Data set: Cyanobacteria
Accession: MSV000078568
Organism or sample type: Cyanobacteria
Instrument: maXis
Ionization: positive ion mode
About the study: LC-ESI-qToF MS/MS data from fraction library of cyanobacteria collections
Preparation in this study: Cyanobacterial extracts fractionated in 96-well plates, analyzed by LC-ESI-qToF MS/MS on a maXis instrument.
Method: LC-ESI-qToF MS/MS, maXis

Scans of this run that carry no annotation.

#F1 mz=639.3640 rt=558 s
422.245 | 34
465.225 | 35
503.246 | 46
507.276 | 45
508.283 | 29
535.270 | 79
536.275 | 26
552.272 | 100
553.274 | 39
579.258 | 26

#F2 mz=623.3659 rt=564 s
486.210 | 32
545.254 | 83
546.263 | 75
547.252 | 39
559.226 | 45
573.253 | 54
574.253 | 32
592.265 | 40
605.278 | 100
606.285 | 47

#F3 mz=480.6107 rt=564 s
89.943 | 85
200.098 | 83
271.308 | 85
337.207 | 80
338.938 | 80
343.219 | 96
385.262 | 96
410.103 | 100
428.319 | 85
477.280 | 85

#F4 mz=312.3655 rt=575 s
142.937 | 48
228.965 | 45
237.122 | 53
273.104 | 47
275.708 | 41
296.264 | 41
310.325 | 100

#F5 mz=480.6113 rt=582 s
130.039 | 89
135.061 | 94
199.859 | 91
228.263 | 100
240.267 | 81
314.838 | 80
337.173 | 91
345.897 | 76
350.379 | 78
376.836 | 91

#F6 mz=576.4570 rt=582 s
226.946 | 93
249.164 | 63
306.889 | 100
312.885 | 64
395.730 | 79
442.943 | 69
528.605 | 83
544.973 | 68
573.833 | 72
574.400 | 81

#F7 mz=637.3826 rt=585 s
158.966 | 28
226.951 | 69
362.929 | 27
476.216 | 22
503.242 | 21
559.267 | 100
560.269 | 47
587.272 | 22
619.293 | 48
620.293 | 43

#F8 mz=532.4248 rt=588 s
158.966 | 71
166.087 | 68
177.111 | 100
226.949 | 69
276.155 | 67
298.186 | 78
395.213 | 75
395.719 | 64
420.848 | 72
530.374 | 86

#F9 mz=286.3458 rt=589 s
109.099 | 57
135.124 | 54
181.159 | 53
220.934 | 57
222.012 | 53
244.877 | 53
244.933 | 52
249.111 | 52
284.296 | 70
284.330 | 100

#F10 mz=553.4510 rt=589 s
133.988 | 67
301.218 | 38
518.335 | 62
542.139 | 45
542.399 | 43
550.570 | 39
550.635 | 61
551.323 | 44
551.358 | 50
551.622 | 100

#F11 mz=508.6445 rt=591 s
111.118 | 56
199.095 | 60
260.891 | 56
270.320 | 55
300.148 | 54
346.835 | 54
397.233 | 54
489.827 | 53
492.561 | 56
499.342 | 100

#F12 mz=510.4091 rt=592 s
232.138 | 4
270.314 | 8
292.233 | 4
329.194 | 5
499.340 | 7
507.311 | 6
508.226 | 5
508.323 | 5
508.581 | 100
508.858 | 4

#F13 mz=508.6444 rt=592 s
181.947 | 81
210.110 | 90
222.071 | 79
270.274 | 95
306.901 | 86
323.224 | 83
456.797 | 79
474.297 | 79
504.308 | 86
506.570 | 100

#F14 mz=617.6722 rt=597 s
198.186 | 6
200.955 | 12
219.171 | 7
287.307 | 6
305.171 | 7
320.222 | 6
320.293 | 100
321.292 | 19
430.900 | 8
433.893 | 6

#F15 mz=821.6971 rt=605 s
140.068 | 21
200.941 | 26
226.950 | 100
308.959 | 21
315.223 | 21
363.941 | 23
574.249 | 22
750.535 | 26
785.532 | 21
817.561 | 23

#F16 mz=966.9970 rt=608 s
226.950 | 5
417.249 | 4
492.555 | 3
494.566 | 70
495.298 | 100
495.567 | 26
496.301 | 27
496.573 | 7
497.305 | 9
522.598 | 4

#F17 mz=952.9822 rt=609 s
158.961 | 8
226.951 | 25
265.930 | 6
265.972 | 7
294.937 | 6
362.915 | 6
480.549 | 100
481.551 | 47
482.558 | 14
634.873 | 8

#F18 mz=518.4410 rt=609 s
226.949 | 22
270.315 | 28
305.128 | 59
361.192 | 75
417.254 | 21
451.387 | 23
453.367 | 20
473.315 | 100
474.320 | 26
515.356 | 20

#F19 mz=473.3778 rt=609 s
229.093 | 24
249.067 | 82
250.070 | 36
305.129 | 95
306.130 | 33
361.193 | 48
362.196 | 15
417.253 | 100
418.258 | 31
471.332 | 23

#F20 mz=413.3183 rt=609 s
109.100 | 55
172.111 | 21
216.935 | 23
271.797 | 20
301.147 | 52
302.133 | 19
345.239 | 23
374.992 | 21
410.468 | 100
411.473 | 59

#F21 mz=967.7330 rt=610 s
226.954 | 7
354.894 | 6
493.556 | 5
494.565 | 92
495.300 | 100
495.570 | 34
496.302 | 23
496.389 | 5
496.571 | 12
497.304 | 6

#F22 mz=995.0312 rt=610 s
158.966 | 5
226.953 | 7
404.900 | 4
430.915 | 5
518.559 | 4
522.596 | 100
523.549 | 5
523.600 | 29
524.605 | 15
525.598 | 4

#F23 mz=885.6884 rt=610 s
158.958 | 12
410.470 | 18
413.265 | 30
414.270 | 16
457.852 | 8
494.565 | 36
495.297 | 100
495.570 | 12
496.302 | 28
497.301 | 10

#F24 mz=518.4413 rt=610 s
149.025 | 29
226.956 | 33
270.314 | 51
305.131 | 44
361.194 | 77
451.378 | 100
452.372 | 42
473.321 | 80
474.320 | 64
515.364 | 36

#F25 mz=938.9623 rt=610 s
158.965 | 12
226.951 | 23
362.928 | 14
466.533 | 100
467.533 | 46
468.532 | 17
498.900 | 9
566.870 | 9
670.606 | 9
702.870 | 11

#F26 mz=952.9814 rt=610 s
226.950 | 16
293.272 | 12
342.969 | 11
361.198 | 10
451.371 | 9
480.549 | 100
481.554 | 24
482.561 | 10
710.838 | 10
814.844 | 10

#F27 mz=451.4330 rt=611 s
226.952 | 31
228.232 | 32
257.268 | 35
292.209 | 41
292.298 | 31
361.849 | 36
371.160 | 32
413.267 | 100
414.921 | 34
436.422 | 39

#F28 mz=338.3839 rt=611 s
109.097 | 38
111.087 | 33
128.109 | 52
153.124 | 40
198.184 | 69
279.268 | 33
296.296 | 42
303.305 | 41
304.316 | 34
321.319 | 100

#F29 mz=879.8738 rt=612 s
226.948 | 24
242.928 | 16
362.921 | 14
451.376 | 100
452.376 | 32
452.471 | 12
494.562 | 13
522.609 | 12
792.240 | 13
808.596 | 12

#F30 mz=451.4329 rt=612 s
112.094 | 71
167.063 | 67
209.151 | 87
214.961 | 69
282.762 | 74
326.335 | 67
381.305 | 71
413.265 | 100
448.259 | 89
448.495 | 85

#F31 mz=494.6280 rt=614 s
152.062 | 34
158.964 | 63
226.949 | 89
271.328 | 33
295.354 | 34
362.926 | 44
385.175 | 32
478.708 | 36
491.908 | 40
492.544 | 100

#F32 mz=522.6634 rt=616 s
184.889 | 40
270.314 | 83
271.318 | 43
320.855 | 30
327.250 | 32
340.309 | 29
342.368 | 32
453.146 | 32
519.345 | 35
520.580 | 100

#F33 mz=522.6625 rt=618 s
252.879 | 44
268.301 | 40
270.315 | 100
283.187 | 31
388.856 | 65
426.411 | 33
456.861 | 30
481.283 | 53
520.328 | 39
520.581 | 71

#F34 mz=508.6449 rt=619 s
188.103 | 69
202.213 | 60
226.952 | 100
304.894 | 59
306.896 | 65
372.165 | 49
395.213 | 50
439.152 | 75
506.563 | 83
506.618 | 50

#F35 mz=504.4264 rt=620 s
107.084 | 63
184.883 | 71
243.953 | 64
289.904 | 52
311.023 | 66
320.860 | 77
371.155 | 100
375.212 | 65
438.224 | 52
502.348 | 58

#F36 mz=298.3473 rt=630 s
138.106 | 82
159.964 | 54
184.886 | 100
188.994 | 66
252.880 | 57
253.960 | 70
279.123 | 55
282.214 | 52

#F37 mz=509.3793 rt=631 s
226.951 | 100
239.873 | 26
256.299 | 30
294.948 | 25
306.905 | 29
308.893 | 40
439.152 | 42
441.271 | 30
506.561 | 43
507.325 | 54

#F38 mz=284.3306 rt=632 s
55.966 | 74
97.099 | 75
112.079 | 82
149.107 | 86
207.141 | 83
243.886 | 71
258.163 | 68
268.303 | 62
282.120 | 82
282.194 | 100

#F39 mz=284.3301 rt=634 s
123.077 | 84
125.984 | 65
135.052 | 85
135.117 | 75
160.967 | 78
207.141 | 69
211.993 | 71
214.139 | 100
281.021 | 98
282.284 | 91

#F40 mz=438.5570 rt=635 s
177.111 | 43
212.239 | 42
235.990 | 40
315.157 | 43
322.859 | 43
340.362 | 100
362.326 | 48
371.164 | 41
406.211 | 62
436.439 | 46

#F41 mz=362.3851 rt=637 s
132.080 | 18
158.963 | 60
181.097 | 18
226.950 | 100
243.164 | 18
277.018 | 17
306.153 | 17
342.365 | 16
360.237 | 31
360.357 | 16

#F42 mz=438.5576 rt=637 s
137.876 | 64
187.222 | 47
228.036 | 46
270.872 | 51
298.312 | 45
315.185 | 71
340.354 | 100
341.360 | 84
372.175 | 52
412.213 | 50

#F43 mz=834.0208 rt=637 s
158.963 | 15
226.951 | 29
362.927 | 10
430.908 | 8
480.549 | 7
494.564 | 100
495.570 | 45
496.570 | 9
702.859 | 9
729.553 | 6

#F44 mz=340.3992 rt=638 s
160.130 | 36
165.096 | 54
184.880 | 39
298.327 | 40
299.325 | 61
301.156 | 46
327.190 | 36
335.011 | 55
338.109 | 69
338.337 | 100

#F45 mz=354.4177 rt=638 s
114.091 | 30
127.076 | 34
160.180 | 40
180.172 | 33
269.825 | 27
284.294 | 100
301.292 | 28
331.929 | 30
343.209 | 28
352.353 | 74

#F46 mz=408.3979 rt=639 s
114.055 | 64
124.072 | 42
138.055 | 100
195.116 | 31
226.961 | 30
268.299 | 41
269.329 | 29
366.332 | 62
390.327 | 29
406.729 | 29

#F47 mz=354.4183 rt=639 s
215.063 | 18
216.918 | 12
218.924 | 13
220.937 | 28
228.090 | 13
284.294 | 100
300.287 | 14
313.217 | 13
313.326 | 13
352.174 | 15

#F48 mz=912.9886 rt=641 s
158.964 | 7
226.949 | 13
431.001 | 6
481.564 | 8
494.286 | 7
494.564 | 100
495.569 | 50
496.574 | 10
522.586 | 11
582.794 | 7

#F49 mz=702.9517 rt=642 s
158.963 | 37
226.952 | 83
294.940 | 19
362.927 | 42
430.916 | 100
431.920 | 15
498.900 | 40
566.889 | 28
634.872 | 15
700.768 | 12

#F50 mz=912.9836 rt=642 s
158.963 | 7
226.951 | 19
362.924 | 7
438.501 | 6
494.564 | 100
495.565 | 35
496.567 | 8
522.608 | 6
540.899 | 5
909.647 | 6

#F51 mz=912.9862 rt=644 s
158.964 | 8
226.949 | 15
362.929 | 8
438.499 | 8
494.566 | 100
495.568 | 50
496.569 | 9
522.609 | 6
854.822 | 7
909.649 | 10

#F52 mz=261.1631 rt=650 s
161.943 | 100
180.977 | 60
190.976 | 58
191.206 | 61
219.104 | 52
259.023 | 52
259.115 | 37
259.148 | 66
259.285 | 51

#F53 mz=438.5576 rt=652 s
186.888 | 32
214.252 | 100
264.077 | 34
298.912 | 36
315.139 | 32
319.087 | 34
370.378 | 36
371.161 | 89
391.932 | 36
406.219 | 33

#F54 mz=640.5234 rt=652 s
173.158 | 61
236.125 | 58
283.262 | 67
284.263 | 57
371.839 | 65
417.304 | 59
502.875 | 57
505.798 | 58
637.261 | 63
637.965 | 100

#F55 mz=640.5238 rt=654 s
194.100 | 35
226.950 | 100
301.211 | 35
362.919 | 49
472.897 | 44
507.133 | 56
606.381 | 38
637.963 | 70
638.433 | 37
638.973 | 53

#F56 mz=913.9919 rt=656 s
177.074 | 10
226.950 | 28
320.870 | 8
362.926 | 15
494.564 | 100
495.563 | 17
496.569 | 11
523.613 | 10
679.703 | 8
911.564 | 10

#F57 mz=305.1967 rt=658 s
108.054 | 51
167.007 | 53
215.145 | 53
223.283 | 52
237.932 | 56
288.206 | 56
303.097 | 56
303.123 | 65
303.154 | 100
303.195 | 91

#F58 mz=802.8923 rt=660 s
158.962 | 44
226.952 | 100
362.923 | 33
395.823 | 12
430.917 | 29
446.853 | 12
498.904 | 14
522.605 | 12
575.296 | 12
702.870 | 14

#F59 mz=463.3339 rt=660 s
158.961 | 28
167.164 | 27
226.951 | 100
228.969 | 30
242.284 | 27
257.132 | 28
393.211 | 27
443.092 | 27
450.145 | 37
461.326 | 31

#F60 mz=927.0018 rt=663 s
226.952 | 30
336.923 | 7
362.922 | 12
422.917 | 7
430.918 | 8
494.564 | 100
495.566 | 18
496.571 | 15
542.251 | 7
592.820 | 11
